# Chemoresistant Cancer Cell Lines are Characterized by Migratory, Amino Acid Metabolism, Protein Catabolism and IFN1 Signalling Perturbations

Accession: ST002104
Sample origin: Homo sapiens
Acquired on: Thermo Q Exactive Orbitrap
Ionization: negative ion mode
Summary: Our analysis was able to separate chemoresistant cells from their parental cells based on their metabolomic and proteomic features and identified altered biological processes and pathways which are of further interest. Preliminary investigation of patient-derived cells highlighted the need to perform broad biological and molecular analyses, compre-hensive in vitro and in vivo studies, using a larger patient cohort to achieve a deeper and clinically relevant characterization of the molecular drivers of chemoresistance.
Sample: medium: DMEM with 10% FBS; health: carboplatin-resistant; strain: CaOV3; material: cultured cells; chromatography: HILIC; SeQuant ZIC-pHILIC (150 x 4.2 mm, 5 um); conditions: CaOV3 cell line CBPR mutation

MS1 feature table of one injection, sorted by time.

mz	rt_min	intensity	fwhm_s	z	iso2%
94.9804	18.98	2.1e6	5	-	-
312.7305	18.99	4.3e6	130	-	-
304.0781	18.99	1.6e6	13	1	-
381.6990	18.99	9.1e5	115	-	-
94.9803	19.04	2.1e6	7	-	-
383.6969	19.06	1.9e6	122	-	-
387.6929	19.07	7.2e5	100	-	-
464.0969	19.12	3.3e6	14	1	6
236.7584	19.15	6.2e5	48	-	-
114.9015	19.16	4.3e6	165	-	-
185.8679	19.16	1.1e6	220	-	-
234.7610	19.21	1.7e6	49	-	-
314.7283	19.25	3.3e6	130	-	-
232.7635	19.25	2.5e6	48	-	-
230.7658	19.25	1.4e6	52	-	-
316.7259	19.25	1.3e6	121	-	-
187.8661	19.27	1.0e6	212	-	-
116.8993	19.30	3.2e6	163	-	-
94.9804	19.30	2.1e6	13	-	-
385.6950	19.30	1.6e6	128	-	-
118.8967	19.30	7.9e5	163	-	-
94.9804	19.41	2.2e6	14	-	-
452.3312	19.50	5.7e5	73	1	-
487.3047	19.58	6.9e5	59	1	37
514.3265	19.59	7.8e5	73	-	-
100.9853	19.65	1.6e6	25	-	-
601.0077	19.65	5.9e5	11	-	-
96.9694	19.70	1.4e6	9	-	-
289.0095	19.70	9.2e5	11	2	-
94.9804	19.76	2.1e6	16	-	-
90.9711	19.82	8.1e5	20	-	-
100.9853	19.90	1.5e6	5	-	-
90.9711	19.98	8.8e5	15	-	-
100.9854	20.04	1.6e6	30	-	-
307.1506	20.09	8.6e5	28	1	-
111.0083	20.19	8.9e5	10	-	-
342.0436	20.21	4.1e6	11	1	2
240.0509	20.22	4.5e6	8	1	-
216.0509	20.22	4.2e6	8	1	-
284.0406	20.22	2.1e6	8	1	-
110.0246	20.22	1.2e6	8	1	-
418.0383	20.22	1.0e6	8	1	-
358.0099	20.22	9.9e5	9	1	11
417.9600	20.24	1.9e6	8	1	69
663.1122	20.24	1.5e6	8	1	-
146.0455	20.24	1.2e6	8	-	-
196.0611	20.24	8.6e5	8	-	-
172.0612	20.26	7.9e5	8	-	-
192.0228	20.27	1.2e6	12	-	-
96.9694	20.30	1.4e6	25	-	-
90.9711	20.30	9.0e5	16	-	-
94.9804	20.35	1.8e6	5	-	-
105.9356	20.42	1.1e6	8	-	-
216.9808	20.52	7.5e5	15	1	7
100.9854	20.61	1.2e6	6	-	-
90.9711	20.66	9.4e5	24	-	-
100.9854	20.69	1.2e6	11	-	-
94.9804	20.75	1.6e6	7	1	-
156.9429	20.88	6.3e5	79	-	-
96.9694	20.92	1.7e6	37	-	-
94.9804	21.02	1.7e6	29	-	-
96.9694	21.03	1.8e6	7	-	-
131.0823	21.09	1.8e6	13	1	-
100.9854	21.09	1.1e6	39	-	-
105.9356	21.09	9.1e5	5	-	-
90.9711	21.13	1.0e6	21	-	-
96.9694	21.14	1.9e6	7	-	-
90.9711	21.23	1.0e6	10	-	-
96.9694	21.25	2.0e6	7	-	-
94.9804	21.45	1.5e6	17	-	-
683.2661	21.45	1.0e6	76	1	-
90.9711	21.47	1.1e6	9	-	-
96.9694	21.50	2.2e6	16	-	-
90.9711	21.56	1.0e6	8	-	-
94.9804	21.61	1.7e6	19	-	-
514.3264	21.69	6.1e5	25	-	-
105.9356	21.75	9.3e5	25	-	-
265.0566	21.75	8.0e5	21	1	-
219.0658	21.77	1.0e6	17	-	-
371.2179	21.77	9.7e5	26	1	5
513.3280	21.77	9.4e5	28	-	-
229.0801	21.77	6.7e5	16	-	-
487.3046	21.77	6.6e5	25	1	39
96.9694	21.78	2.8e6	19	-	-
451.3278	21.78	1.6e6	23	1	7
185.0903	21.78	1.0e6	16	-	-
313.1852	21.78	9.0e5	14	1	-
100.9853	21.94	8.6e5	13	-	-
90.9711	21.97	9.5e5	22	-	-
96.9694	21.98	2.8e6	12	-	-
94.9804	21.98	1.8e6	88	-	-
90.9711	22.05	9.5e5	6	-	-
105.9356	22.09	7.6e5	5	-	-
96.9694	22.11	2.8e6	5	-	-
90.9711	22.17	1.0e6	9	-	-
105.9356	22.17	7.1e5	6	-	-
96.9694	22.22	2.8e6	7	-	-
96.9694	22.33	2.7e6	9	-	-
90.9711	22.36	9.5e5	13	-	-
96.9694	22.49	2.7e6	17	-	-
90.9711	22.60	9.0e5	21	-	-
96.9694	22.71	2.6e6	8	-	-
100.9853	22.74	7.6e5	16	-	-
96.9693	22.88	2.5e6	7	-	-
105.9356	22.94	7.6e5	59	-	-
195.0859	22.96	8.9e5	28	1	-
271.0809	22.96	7.1e5	27	1	-
347.2153	22.97	1.2e6	17	1	-
131.0823	23.00	2.6e6	21	1	-
183.1123	23.02	6.0e5	22	-	-
229.0614	23.05	5.8e5	26	-	-
96.9694	23.10	2.4e6	35	-	-
100.9853	23.17	7.3e5	15	-	-
90.9711	23.28	9.8e5	56	-	-
100.9853	23.30	7.4e5	6	-	-
105.9356	23.33	6.9e5	21	-	-
100.9854	23.50	7.4e5	12	-	-
100.9854	23.62	7.3e5	30	-	-
96.9694	23.65	2.2e6	9	-	-
96.9694	23.71	2.1e6	30	-	-
100.9853	24.01	6.8e5	5	-	-
105.9356	24.01	6.4e5	37	-	-
100.9853	24.10	6.3e5	4	-	-
100.9853	24.18	6.6e5	10	-	-
94.9928	24.18	5.5e5	96	-	-
96.9694	24.28	2.0e6	47	-	-
234.7611	24.37	7.3e5	143	-	-
100.9854	24.52	6.7e5	29	-	-
94.9804	24.55	1.3e6	98	-	-
105.9357	24.66	6.2e5	44	-	-
94.9928	24.94	5.9e5	134	-	-
100.9854	25.15	6.3e5	36	-	-
94.9804	25.42	1.0e6	35	-	-
100.9853	25.89	5.6e5	5	-	-
100.9853	26.01	5.7e5	4	-	-
100.9853	26.07	5.9e5	4	-	-
100.9853	26.31	6.0e5	14	-	-
90.9711	26.37	1.1e6	192	-	-
100.9853	26.40	6.1e5	14	-	-
172.8302	26.99	3.7e6	5	-	-
168.8359	26.99	3.2e6	5	-	-
174.8280	26.99	1.8e6	5	-	-
154.9471	26.99	7.9e5	5	-	-
221.8001	27.01	4.0e6	6	-	-
172.9576	27.01	3.3e6	9	-	-
310.7326	27.01	2.8e6	6	-	-
232.7634	27.01	2.3e6	6	-	-
403.6608	27.01	2.0e6	6	-	-
401.6627	27.01	1.9e6	6	-	-
208.9342	27.01	1.8e6	4	-	-
234.7610	27.01	1.7e6	6	-	-
316.7259	27.01	1.5e6	6	-	-
230.7658	27.01	1.2e6	6	-	-
405.6585	27.01	1.1e6	6	-	-
170.9966	27.01	9.8e5	7	-	-
227.7931	27.01	9.1e5	6	-	-
210.9312	27.01	7.7e5	4	-	-
399.6651	27.01	7.6e5	6	-	-
232.9242	27.01	5.9e5	4	-	-
383.6972	27.01	5.5e5	6	-	-
96.9694	27.02	3.3e6	6	-	-
136.8626	27.02	2.0e6	7	-	-
169.8337	27.02	1.5e6	6	-	-
167.8364	27.02	1.2e6	6	-	-
171.8312	27.02	8.1e5	6	-	-
236.7586	27.02	6.5e5	6	-	-
216.8300	27.04	4.0e6	6	1	14
307.7606	27.04	9.1e5	6	-	-
157.1230	27.04	6.0e5	18	-	-
301.7668	27.05	3.5e6	7	1	-
392.6973	27.05	2.0e6	6	1	78
171.1387	27.05	9.4e5	8	1	-
390.6992	27.05	9.0e5	6	-	-
483.6278	27.05	6.4e5	7	-	-
396.6931	27.05	6.2e5	6	-	-
252.9237	27.05	6.2e5	6	-	-
481.6294	27.05	5.6e5	6	-	-
276.9311	27.07	1.4e6	6	-	-
336.8978	27.07	9.3e5	6	1	-
258.9206	27.07	8.8e5	6	-	-
185.1544	27.07	6.5e5	7	1	-
95.9799	27.08	2.0e6	6	1	-
174.9466	27.08	1.9e6	6	-	-
250.9472	27.08	1.6e6	7	-	-
328.9244	27.08	1.4e6	6	1	-
96.9770	27.08	1.3e6	6	-	-
406.9014	27.08	1.1e6	7	1	-
198.9541	27.08	8.2e5	7	-	-
115.9393	27.10	5.9e5	23	-	-
138.9872	27.10	5.8e5	6	-	-
408.8903	27.10	5.7e5	4	-	-
130.9309	27.11	2.2e6	37	-	-
172.9699	27.11	1.8e6	13	-	-
152.5343	27.11	1.6e6	10	2	-
194.9460	27.11	8.8e5	7	-	-
109.0405	27.11	5.9e5	13	-	-
366.9896	27.13	1.1e6	14	-	-
308.0568	27.13	1.0e6	13	-	-
132.9291	27.13	8.0e5	16	-	-
197.9996	27.13	8.0e5	16	-	-
184.4948	27.13	6.3e5	8	-	-
191.0194	27.14	1.2e6	31	1	-
168.0498	27.14	6.3e5	40	-	-
156.9485	27.14	6.3e5	11	-	-
183.4956	27.16	1.2e6	11	2	-
94.9928	27.17	2.4e6	26	-	-
197.0006	27.17	1.5e6	11	-	-
106.0408	27.17	6.0e5	8	-	-
120.9721	27.17	5.9e5	20	-	-
368.9867	27.17	5.6e5	13	-	-
549.3049	27.19	1.4e6	26	1	-
367.9971	27.19	1.3e6	29	-	-
286.2381	27.19	1.1e6	27	-	-
369.9945	27.19	5.7e5	27	-	-
235.1699	27.20	2.0e6	32	1	-
775.4722	27.20	1.0e6	25	1	-
207.8649	27.27	2.7e6	24	-	-
381.7335	27.27	9.6e5	24	-	-
269.2117	27.27	8.5e5	28	-	-
104.9998	27.27	5.6e5	28	-	-
292.8011	27.30	3.7e6	25	1	-
383.7316	27.30	1.7e6	24	-	-
385.7298	27.30	1.3e6	25	-	-
387.7281	27.30	5.5e5	13	-	-
221.1544	27.31	1.3e6	27	1	-
137.0241	27.31	6.7e5	18	-	-
220.1463	27.33	6.3e5	26	-	-
288.1557	27.34	1.0e6	17	-	-
189.1313	27.36	1.2e6	26	-	-
182.0091	27.37	1.1e6	20	-	-
167.0576	27.37	8.2e5	40	-	-
235.1209	27.39	1.2e6	28	1	-
271.2275	27.39	7.3e5	29	-	-
381.2025	27.42	2.4e6	29	-	-
292.1913	27.42	1.1e6	26	1	-
287.1611	27.42	7.6e5	22	-	-
213.1856	27.43	2.0e6	27	-	-
237.1240	27.43	1.5e6	30	-	-
286.1767	27.43	1.1e6	27	-	-
151.0398	27.43	8.9e5	20	-	-
266.1507	27.43	8.1e5	28	-	-
160.0764	27.43	6.1e5	22	-	-
490.8734	27.43	6.0e5	26	-	-
281.2482	27.45	1.1e6	34	-	-
311.1680	27.46	6.5e5	27	-	-
382.2055	27.46	5.6e5	27	-	-
269.2482	27.48	2.2e6	30	1	-
397.2255	27.48	1.2e6	29	1	-
225.1839	27.48	5.8e5	36	-	-
279.2322	27.48	5.8e5	29	-	-
489.3020	27.49	2.2e6	24	1	9
761.5024	27.49	7.4e5	17	1	29
713.4721	27.49	6.8e5	23	-	-
253.2168	27.49	5.9e5	23	1	37
309.1735	27.51	2.6e6	34	1	-
717.4831	27.51	1.5e6	24	1	-
512.3441	27.51	1.4e6	28	-	-
261.1371	27.51	1.2e6	24	1	44
738.5116	27.51	6.8e5	28	-	-
267.2323	27.51	6.3e5	20	-	-
451.3033	27.51	6.0e5	9	-	-
353.1994	27.52	2.0e6	28	1	-
441.2515	27.52	7.1e5	26	-	-
297.2429	27.54	9.4e5	24	-	-
227.1660	27.54	7.1e5	26	-	-
488.3079	27.57	1.5e6	24	-	-
219.8635	27.58	1.1e6	22	-	-
250.1444	27.58	6.0e5	26	-	-
105.9357	27.63	2.7e6	32	-	-
283.8006	27.65	7.3e5	47	-	-
89.0242	27.66	3.7e6	14	-	-
285.7988	27.66	7.8e5	49	-	-
221.8616	27.69	9.1e5	37	-	-
585.2029	27.78	1.3e6	11	1	109
589.1984	27.78	5.9e5	11	1	-
89.0242	27.84	3.3e6	9	-	-
96.9353	27.87	1.4e6	6	-	-
138.8598	27.89	8.2e5	25	-	-
96.9353	27.95	2.3e6	5	-	-
476.6255	27.97	8.8e5	22	-	-
399.6651	27.97	7.8e5	26	-	-
89.0242	28.00	3.2e6	18	-	-
401.6628	28.01	1.8e6	25	-	-
98.9335	28.01	1.4e6	10	-	-
328.6642	28.01	8.7e5	23	-	-
332.6594	28.03	2.4e6	23	-	-
330.6618	28.03	2.2e6	23	-	-
334.6570	28.03	1.8e6	19	-	-
403.6606	28.03	1.7e6	28	-	-
474.6274	28.03	1.4e6	26	1	-
472.6295	28.03	1.4e6	20	-	-
238.7561	28.03	1.0e6	23	-	-
528.4559	28.03	1.0e6	19	-	-
405.6586	28.03	9.2e5	28	-	-
336.6543	28.03	5.9e5	27	-	-
470.6316	28.03	5.7e5	21	-	-
526.4584	28.03	5.5e5	17	-	-
530.4532	28.04	1.2e6	19	-	-
532.4509	28.06	9.2e5	17	-	-
89.0242	28.30	3.0e6	27	-	-
210.8630	28.58	1.1e6	124	-	-
89.0242	28.74	2.8e6	16	1	-
256.7998	28.82	1.3e6	77	-	-
180.8639	28.82	9.1e5	87	-	-
121.9306	28.82	7.8e5	71	-	-
230.8528	28.87	6.4e5	36	-	-
178.8658	28.88	4.0e6	87	-	-
305.7279	28.88	2.8e6	83	-	-
176.8676	28.91	4.4e6	92	-	-
189.8643	28.91	2.8e6	85	-	-
276.7986	28.91	1.6e6	130	-	-
205.8479	28.91	6.0e5	59	-	-
260.7958	28.93	7.9e5	59	-	-
204.8376	29.00	9.3e5	70	-	-
209.8273	29.02	4.6e6	127	-	-
301.7322	29.02	1.9e6	71	-	-
258.7980	29.02	1.7e6	70	-	-
303.7301	29.03	3.6e6	78	-	-
394.6602	29.05	1.2e6	81	-	-
89.0243	29.06	2.6e6	7	-	-
141.9204	29.06	1.7e6	105	-	-
205.8519	29.06	6.7e5	102	-	-
212.8613	29.08	1.1e6	99	-	-
206.8363	29.11	9.2e5	123	-	-
89.0242	29.12	2.7e6	16	-	-
205.8116	29.12	6.1e5	111	-	-
392.6626	29.19	1.2e6	84	-	-
143.9186	29.19	8.6e5	96	-	-
250.8167	29.19	8.4e5	60	-	-
396.6579	29.22	5.9e5	84	-	-
278.7967	29.23	8.2e5	86	-	-
89.0241	29.25	2.5e6	4	-	-
248.8190	29.25	7.0e5	47	-	-
307.7256	29.26	1.1e6	78	-	-
259.7824	29.64	1.2e6	134	-	-
228.8290	29.69	1.0e6	174	-	-
89.0242	29.72	2.9e6	9	-	-
186.9052	29.73	5.6e5	92	-	-
105.9356	29.88	4.2e6	244	-	-
89.0242	29.88	2.7e6	11	-	-
319.6982	29.88	9.2e5	133	-	-
257.7847	29.95	8.0e5	137	-	-
325.6913	29.99	1.1e6	136	-	-
261.7800	30.01	7.3e5	114	-	-
89.0242	30.23	2.7e6	5	1	-
98.9666	30.42	7.2e5	108	-	-
89.0241	30.43	2.6e6	5	-	-
89.0242	30.58	2.6e6	15	-	-
89.0242	30.75	2.5e6	8	-	-
98.9335	30.83	3.0e6	39	-	-
100.9853	30.87	8.2e5	236	-	-
89.0242	31.01	2.7e6	15	-	-
89.0242	31.22	2.6e6	8	-	-
96.9695	31.22	2.0e6	125	-	-
89.0242	31.39	2.7e6	9	-	-
89.0242	31.48	2.5e6	5	-	-
98.9335	31.49	2.5e6	5	-	-
89.0242	31.72	2.7e6	18	-	-
